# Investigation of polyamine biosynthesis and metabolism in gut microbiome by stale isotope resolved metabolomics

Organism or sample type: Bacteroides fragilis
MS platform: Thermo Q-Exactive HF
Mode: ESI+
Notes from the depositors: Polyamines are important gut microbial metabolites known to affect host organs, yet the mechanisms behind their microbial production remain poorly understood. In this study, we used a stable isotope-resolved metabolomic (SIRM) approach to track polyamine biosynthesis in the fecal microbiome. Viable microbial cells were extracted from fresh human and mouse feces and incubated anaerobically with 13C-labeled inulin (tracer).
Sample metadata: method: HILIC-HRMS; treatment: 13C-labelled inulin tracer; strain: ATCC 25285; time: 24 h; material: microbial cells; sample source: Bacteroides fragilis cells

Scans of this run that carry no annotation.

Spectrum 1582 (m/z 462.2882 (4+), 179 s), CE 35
132.1019[23]
143.0941[24]
184.1330[18]
202.1073[100]
216.1230[60]
250.1541[19]
284.1854[20]
284.6831[28]
285.1820[20]
299.0612[18]

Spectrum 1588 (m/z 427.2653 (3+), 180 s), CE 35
123.1170[53]
143.0941[40]
145.0495[20]
184.1332[19]
202.1073[100]
216.1230[47]
229.0013[15]
284.1859[16]
284.6831[26]
285.1827[15]

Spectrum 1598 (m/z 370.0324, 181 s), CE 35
143.0941[48]
145.0496[25]
184.1332[23]
202.1073[100]
216.1230[34]
245.1496[14]
250.1543[16]
284.1854[15]
284.6832[19]
285.1825[11]

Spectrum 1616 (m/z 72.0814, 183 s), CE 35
53.0393[5]
55.0550[100]
56.0502[10]
56.0583[2]
57.0580[28]
60.3554[2]
65.1796[2]
65.1924[2]
65.2056[3]
72.0814[74]

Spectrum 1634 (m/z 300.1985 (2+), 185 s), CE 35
81.0704[39]
102.0917[60]
123.1170[100]
143.0940[74]
159.0652[37]
193.1385[97]
202.1073[98]
216.1230[78]
250.1541[39]
300.1985[31]

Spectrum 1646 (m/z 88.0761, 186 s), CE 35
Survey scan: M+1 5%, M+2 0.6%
70.0658[4]
88.0762[100]

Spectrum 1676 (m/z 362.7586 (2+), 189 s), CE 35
81.0704[28]
84.0813[24]
102.0917[52]
123.1170[76]
143.0942[26]
145.0495[26]
202.1073[100]
256.2633[39]
300.2894[72]
362.7584[38]

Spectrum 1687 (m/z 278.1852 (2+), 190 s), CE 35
58.0659[39]
116.0709[18]
123.1170[46]
149.0233[96]
159.0652[18]
171.1253[100]
171.6271[21]
202.1073[50]
216.1229[39]
258.1700[41]

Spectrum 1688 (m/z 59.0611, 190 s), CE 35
50.0706[1]
59.0611[100]

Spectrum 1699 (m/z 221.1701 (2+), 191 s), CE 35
58.0659[67]
102.0917[72]
123.1169[73]
140.1433[38]
171.1253[100]
171.6270[28]
202.1072[45]
221.1696[88]
258.1699[86]
301.2119[22]

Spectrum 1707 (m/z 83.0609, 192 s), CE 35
51.5468[2]
56.0502[5]
65.1313[2]
70.5737[2]
70.5924[2]
70.6338[2]
71.2334[2]
73.4636[2]
80.1695[2]
83.0609[100]

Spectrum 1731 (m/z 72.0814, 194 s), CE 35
53.0394[4]
55.0550[100]
56.0502[15]
57.0581[30]
62.7077[2]
65.1902[4]
65.1924[2]
65.1959[3]
67.8444[2]
72.0814[78]

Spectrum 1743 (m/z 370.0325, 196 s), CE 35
143.0941[50]
145.0493[26]
184.1331[29]
202.1076[100]
216.1229[36]
245.1492[16]
250.1546[19]
284.1850[16]
284.6834[29]
285.0091[16]

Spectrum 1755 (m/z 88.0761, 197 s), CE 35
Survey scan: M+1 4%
62.8921[1]
62.8938[1]
70.0658[7]
72.0450[1]
88.0762[100]

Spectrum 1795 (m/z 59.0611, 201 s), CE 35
59.0611[100]

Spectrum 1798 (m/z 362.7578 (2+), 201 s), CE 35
69.0342[33]
81.0705[31]
84.0813[29]
102.0917[89]
123.1170[85]
202.1073[100]
256.2632[45]
300.2897[84]
312.7144[37]
362.7583[79]

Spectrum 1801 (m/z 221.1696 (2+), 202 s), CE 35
58.0659[55]
102.0917[59]
123.1170[68]
140.1434[30]
171.1253[100]
171.6270[22]
202.1075[45]
221.1695[76]
258.1701[76]
301.2120[24]

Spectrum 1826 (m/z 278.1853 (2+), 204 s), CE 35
58.0659[16]
123.1170[22]
140.1433[10]
149.0233[100]
171.1253[51]
171.6270[10]
202.1072[21]
216.1231[17]
258.1698[18]
278.1854[11]

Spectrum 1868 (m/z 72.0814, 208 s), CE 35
51.5875[7]
55.0550[100]
56.0503[29]
57.0580[30]
62.7631[6]
65.2193[7]
67.7770[9]
70.5134[8]
72.0815[66]

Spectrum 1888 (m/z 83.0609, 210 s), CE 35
54.1769[2]
56.0503[10]
56.1270[2]
57.6374[3]
58.6854[2]
60.6124[2]
62.7512[3]
69.5882[3]
70.2653[3]
83.0610[100]

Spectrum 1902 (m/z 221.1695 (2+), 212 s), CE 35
58.0659[46]
102.0917[66]
123.1170[75]
140.1435[39]
171.1253[75]
202.1073[44]
203.6664[25]
221.1696[100]
258.1698[88]
302.1952[24]

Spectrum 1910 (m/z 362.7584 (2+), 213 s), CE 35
58.0659[35]
69.0342[39]
102.0917[92]
123.1170[67]
140.1434[31]
202.1074[74]
256.2633[35]
300.2896[100]
312.7138[36]
362.7586[96]

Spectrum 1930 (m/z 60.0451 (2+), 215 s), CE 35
50.3755[3]
54.1311[3]
58.2464[3]
58.2573[3]
60.0452[100]
61.9210[3]
65.3630[3]
66.0732[3]
100.9089[3]
118.1054[3]

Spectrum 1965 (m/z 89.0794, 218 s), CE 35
70.0658[29]
71.0691[6]
72.0450[20]
72.0815[4]
89.0795[100]

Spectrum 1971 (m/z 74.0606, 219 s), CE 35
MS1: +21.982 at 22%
51.0344[3]
51.0456[4]
52.4898[4]
54.4640[4]
56.0502[45]
57.0344[7]
58.1801[4]
60.4879[3]
62.8269[4]
74.0607[100]

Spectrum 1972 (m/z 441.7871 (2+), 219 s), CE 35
84.0814[34]
102.0917[100]
104.0710[77]
123.1168[74]
140.1432[57]
202.1073[94]
216.1230[96]
334.7266[60]
335.2295[42]
441.7883[59]

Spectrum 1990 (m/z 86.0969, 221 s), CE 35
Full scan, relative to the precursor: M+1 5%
66.9310[10]
69.0341[38]
69.0705[47]
86.0970[100]

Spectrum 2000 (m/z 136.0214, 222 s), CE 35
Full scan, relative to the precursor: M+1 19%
67.9527[2]
91.0546[4]
136.0216[100]

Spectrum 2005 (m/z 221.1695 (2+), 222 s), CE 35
58.0659[53]
87.0446[27]
102.0917[74]
123.1170[72]
140.1432[36]
171.1253[100]
171.6273[22]
202.1075[27]
221.1696[93]
258.1698[90]

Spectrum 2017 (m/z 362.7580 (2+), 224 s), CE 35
58.0659[30]
69.0342[56]
102.0917[71]
123.1170[55]
140.1435[30]
202.1074[59]
256.2629[31]
300.2896[100]
312.7140[24]
362.7589[77]

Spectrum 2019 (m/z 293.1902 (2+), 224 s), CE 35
58.0659[89]
81.0704[58]
102.0916[70]
123.1169[100]
140.1434[43]
171.1256[70]
202.1072[37]
243.1465[41]
293.1907[44]
402.2118[38]

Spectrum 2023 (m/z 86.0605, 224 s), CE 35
57.0581[2]
58.0658[3]
68.0503[2]
69.0341[5]
69.0705[7]
77.0011[2]
80.9859[2]
84.1200[2]
86.0606[100]

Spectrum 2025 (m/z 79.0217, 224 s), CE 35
61.0114[21]
62.0192[4]
63.9984[63]
65.2054[2]
70.5628[3]
70.5759[3]
73.5795[3]
76.2019[2]
76.6139[2]
79.0218[100]

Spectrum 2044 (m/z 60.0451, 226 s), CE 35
57.8891[2]
58.2051[2]
58.2985[2]
58.3025[2]
60.0451[100]

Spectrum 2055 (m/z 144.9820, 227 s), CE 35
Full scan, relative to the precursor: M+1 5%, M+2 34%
84.0815[28]
88.0763[51]
121.9664[100]
122.8778[26]

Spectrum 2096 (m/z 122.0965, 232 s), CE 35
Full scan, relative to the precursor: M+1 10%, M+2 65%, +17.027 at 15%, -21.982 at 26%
105.0453[1]
122.0966[100]

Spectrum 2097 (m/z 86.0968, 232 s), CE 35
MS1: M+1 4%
62.9227[14]
62.9369[14]
69.0342[36]
69.0706[39]
80.0088[15]
80.1015[16]
86.0970[100]

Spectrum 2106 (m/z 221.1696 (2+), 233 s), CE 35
58.0659[36]
81.0705[18]
102.0917[44]
123.1170[49]
140.1433[31]
171.1253[100]
202.1073[34]
221.1696[73]
258.1699[50]
301.2121[23]

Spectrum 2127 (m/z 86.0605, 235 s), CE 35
56.0502[2]
58.0659[2]
64.9281[3]
65.0640[2]
69.0342[7]
69.0706[8]
86.0606[100]

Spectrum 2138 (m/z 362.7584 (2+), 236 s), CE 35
58.0658[25]
69.0342[83]
70.0658[27]
102.0918[75]
123.1171[49]
140.1435[34]
155.0704[28]
202.1073[70]
300.2894[65]
362.7581[100]

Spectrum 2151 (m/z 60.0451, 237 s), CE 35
53.9783[2]
60.0451[100]

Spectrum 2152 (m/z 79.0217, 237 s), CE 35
50.7836[2]
51.8935[2]
56.7672[2]
60.4970[2]
60.5742[2]
60.6254[2]
61.0114[18]
62.0192[5]
63.9985[68]
79.0218[100]

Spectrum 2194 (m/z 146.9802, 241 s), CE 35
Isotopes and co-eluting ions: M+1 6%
50.0455[28]
54.0432[24]
105.9939[25]
123.9643[100]

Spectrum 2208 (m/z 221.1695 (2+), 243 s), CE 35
58.0659[51]
81.0704[20]
102.0917[76]
123.1169[78]
140.1433[28]
171.1253[75]
202.1073[26]
221.1696[100]
258.1698[87]
302.1960[21]

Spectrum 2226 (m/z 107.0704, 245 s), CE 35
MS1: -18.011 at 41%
70.0658[75]
77.0162[15]
88.0761[100]

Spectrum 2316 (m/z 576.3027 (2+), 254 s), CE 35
110.0716[60]
183.1493[51]
211.1441[54]
217.1183[80]
223.1553[43]
235.1189[46]
251.1503[54]
266.1249[33]
314.1708[100]
363.1774[35]

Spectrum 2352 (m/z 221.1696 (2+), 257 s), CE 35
74.0607[50]
100.0219[26]
102.0917[37]
123.1169[34]
157.0760[36]
158.0600[49]
175.0865[100]
203.0813[39]
221.1695[33]
258.1698[42]

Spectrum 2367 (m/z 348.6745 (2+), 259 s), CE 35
72.0814[100]
86.0970[40]
110.0715[29]
156.0767[52]
157.0973[13]
201.1232[53]
202.7894[12]
227.1139[11]
229.1179[12]
313.1396[14]

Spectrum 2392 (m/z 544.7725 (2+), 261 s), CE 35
86.0605[100]
120.0809[68]
143.0815[38]
171.0764[89]
177.1022[60]
244.1653[30]
301.1870[37]
442.7269[97]
443.2278[59]
771.3977[30]

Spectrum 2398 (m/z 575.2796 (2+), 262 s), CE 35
86.0605[47]
86.0969[51]
155.0814[45]
171.0765[100]
217.1182[46]
226.1189[53]
284.1237[47]
301.1505[51]
471.2190[81]
509.2352[60]

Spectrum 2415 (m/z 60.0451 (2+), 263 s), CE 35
60.0451[100]
65.1862[4]
65.3344[4]
68.0345[4]
70.5315[5]
74.4435[4]
83.6166[4]
87.3265[4]
91.9866[4]
107.7259[4]

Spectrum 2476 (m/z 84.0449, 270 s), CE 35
56.0503[39]
65.0410[3]
84.0449[100]

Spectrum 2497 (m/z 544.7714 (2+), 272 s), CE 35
86.0606[94]
120.0811[68]
143.0815[46]
171.0764[83]
177.1023[54]
244.1656[35]
301.1868[41]
442.7270[100]
443.2285[39]
771.3994[26]

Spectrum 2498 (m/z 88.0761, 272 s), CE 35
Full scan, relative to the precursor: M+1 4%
70.0658[4]
72.0451[1]
77.0318[1]
88.0762[100]

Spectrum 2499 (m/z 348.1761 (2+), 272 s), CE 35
72.0815[42]
86.0970[71]
110.0716[11]
132.1020[51]
156.0770[23]
189.0871[20]
201.1233[100]
217.0819[19]
229.1185[14]
304.8640[21]

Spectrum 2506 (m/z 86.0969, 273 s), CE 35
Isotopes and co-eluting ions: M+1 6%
57.0581[10]
62.9452[10]
69.0705[51]
70.8880[11]
86.0969[100]

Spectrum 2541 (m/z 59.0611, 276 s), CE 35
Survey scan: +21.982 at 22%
56.3400[3]
56.6130[3]
57.5182[3]
59.0611[100]

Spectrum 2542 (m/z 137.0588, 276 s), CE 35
94.0405[13]
119.0354[52]
137.0589[100]

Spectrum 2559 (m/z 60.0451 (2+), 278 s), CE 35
53.9446[2]
60.0451[100]
61.8771[3]
62.8499[2]
65.3171[3]
65.4221[3]
65.6189[2]
68.0159[3]
68.0304[3]
70.8181[3]

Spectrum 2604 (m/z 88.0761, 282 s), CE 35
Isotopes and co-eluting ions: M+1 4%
63.0155[1]
70.0658[7]
71.0067[1]
72.0449[1]
88.0762[100]

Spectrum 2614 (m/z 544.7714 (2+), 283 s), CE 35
86.0606[86]
120.0810[62]
143.0815[39]
171.0764[74]
177.1021[66]
244.1656[31]
301.1864[31]
442.7273[100]
443.2286[52]
528.3130[26]

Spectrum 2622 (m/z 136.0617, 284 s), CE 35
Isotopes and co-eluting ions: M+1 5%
119.0354[2]
136.0618[100]

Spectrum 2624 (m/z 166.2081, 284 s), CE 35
103.0546[3]
120.0809[100]
121.0843[6]
131.0492[4]

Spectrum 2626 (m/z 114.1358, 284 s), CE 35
70.0660[9]
86.0718[100]
104.0822[24]
114.1355[13]

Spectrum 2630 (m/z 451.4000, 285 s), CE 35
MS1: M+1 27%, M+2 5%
114.0664[100]

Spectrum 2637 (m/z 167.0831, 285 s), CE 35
103.0547[4]
120.0810[100]
121.0843[18]
131.0493[3]

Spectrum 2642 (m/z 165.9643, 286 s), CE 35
103.0547[3]
120.0810[100]
131.0492[3]

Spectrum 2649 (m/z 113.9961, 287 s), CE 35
72.0451[13]
86.0718[100]
104.0822[25]
113.9963[10]

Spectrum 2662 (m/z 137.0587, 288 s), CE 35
94.0404[15]
119.0355[71]
137.0588[100]

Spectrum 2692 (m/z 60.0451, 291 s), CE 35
50.5337[2]
51.9279[3]
52.3296[2]
58.2029[3]
58.3266[2]
60.0451[100]

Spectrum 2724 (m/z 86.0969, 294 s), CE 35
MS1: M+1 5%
53.0030[16]
57.0582[9]
69.0705[30]
86.0970[100]

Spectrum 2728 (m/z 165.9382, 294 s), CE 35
103.0546[3]
120.0809[100]
131.0492[4]

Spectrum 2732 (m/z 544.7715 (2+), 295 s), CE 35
86.0606[100]
120.0809[86]
129.1023[34]
143.0816[49]
171.0762[78]
177.1022[66]
244.1655[34]
301.1871[37]
442.7274[96]
443.2282[53]

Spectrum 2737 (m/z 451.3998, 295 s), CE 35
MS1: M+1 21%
114.0664[100]

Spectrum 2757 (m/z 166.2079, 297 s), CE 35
103.0546[3]
120.0809[100]
121.0843[6]
131.0493[4]

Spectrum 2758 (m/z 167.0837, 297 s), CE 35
103.0546[4]
120.0809[100]
121.0843[20]
131.0491[3]

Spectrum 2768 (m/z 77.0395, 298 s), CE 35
50.1498[77]
58.0657[100]
59.4135[78]
65.3257[72]
65.3351[83]
65.5397[90]
67.8719[99]
73.7610[96]
73.7745[100]
75.0346[88]

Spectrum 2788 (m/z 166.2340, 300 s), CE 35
103.0546[3]
120.0810[100]
121.0843[7]
131.0493[4]

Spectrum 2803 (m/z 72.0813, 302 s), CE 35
55.0550[100]
56.0503[7]
57.0073[4]
57.0581[40]
58.2266[4]
63.6047[4]
65.3974[5]
65.3997[5]
67.9381[5]
72.0814[71]

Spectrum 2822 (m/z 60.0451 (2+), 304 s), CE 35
60.0451[100]
61.7170[2]
63.4791[2]
64.6344[2]
65.2672[3]
71.1677[2]
73.6909[2]
73.7844[2]
82.6893[2]
91.9460[2]

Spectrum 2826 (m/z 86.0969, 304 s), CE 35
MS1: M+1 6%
53.0029[12]
69.0704[26]
72.8916[6]
86.0969[100]

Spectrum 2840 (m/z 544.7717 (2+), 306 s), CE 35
86.0606[98]
120.0810[61]
143.0815[44]
171.0764[78]
177.1022[58]
242.1135[29]
244.1656[37]
301.1870[36]
442.7271[100]
443.2285[61]

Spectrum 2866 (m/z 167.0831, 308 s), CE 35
103.0547[3]
120.0810[100]
121.0843[20]
131.0492[3]

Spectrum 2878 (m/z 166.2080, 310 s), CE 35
103.0546[2]
120.0810[100]
121.0843[6]
131.0493[3]

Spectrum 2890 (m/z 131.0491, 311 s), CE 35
86.0969[100]
103.0546[4]

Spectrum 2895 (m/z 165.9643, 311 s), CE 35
103.0545[2]
120.0809[100]
131.0492[4]

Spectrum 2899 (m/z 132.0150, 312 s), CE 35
86.0970[100]
87.1003[2]

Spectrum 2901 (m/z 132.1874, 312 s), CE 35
86.0969[100]
87.1002[3]

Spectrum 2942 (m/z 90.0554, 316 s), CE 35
57.9194[21]
72.0450[100]
72.0815[24]
77.8882[28]

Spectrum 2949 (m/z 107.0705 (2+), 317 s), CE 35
58.0659[21]
60.0451[12]
60.4240[13]
65.1938[14]
67.8717[11]
73.6305[12]
76.7013[12]
76.7977[11]
79.0525[13]
79.0548[100]

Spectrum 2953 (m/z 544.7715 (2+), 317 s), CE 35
86.0605[93]
120.0810[58]
143.0815[52]
155.0815[48]
171.0762[75]
177.1023[52]
244.1657[43]
372.2239[34]
442.7269[100]
443.2281[51]

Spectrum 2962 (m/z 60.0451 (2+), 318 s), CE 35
54.2104[2]
58.3943[2]
60.0451[100]
62.9638[2]
68.4511[2]
73.9325[2]
77.1097[2]
93.2359[2]
106.5662[3]
112.6267[2]

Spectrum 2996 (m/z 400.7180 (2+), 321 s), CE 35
70.0658[53]
84.0813[83]
124.0873[37]
129.1024[100]
136.0757[25]
170.0924[90]
281.1243[23]
299.1354[23]
317.1140[32]
509.2717[25]

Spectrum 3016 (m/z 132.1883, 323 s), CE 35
86.0970[100]
87.1004[4]

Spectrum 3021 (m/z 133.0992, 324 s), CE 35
67.9749[3]
76.9245[4]
83.9058[2]
86.0969[100]
87.0939[2]
87.1003[17]
99.0854[2]

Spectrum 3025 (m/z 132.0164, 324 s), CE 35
86.0970[100]

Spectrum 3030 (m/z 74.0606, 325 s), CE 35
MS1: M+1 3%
56.0502[98]
57.0342[39]
74.0607[100]

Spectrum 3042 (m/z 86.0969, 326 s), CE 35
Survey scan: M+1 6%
53.0030[13]
69.0705[54]
86.0970[100]

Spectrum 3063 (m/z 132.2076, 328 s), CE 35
86.0970[100]
87.1004[3]

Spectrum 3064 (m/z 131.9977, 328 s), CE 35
86.0969[100]
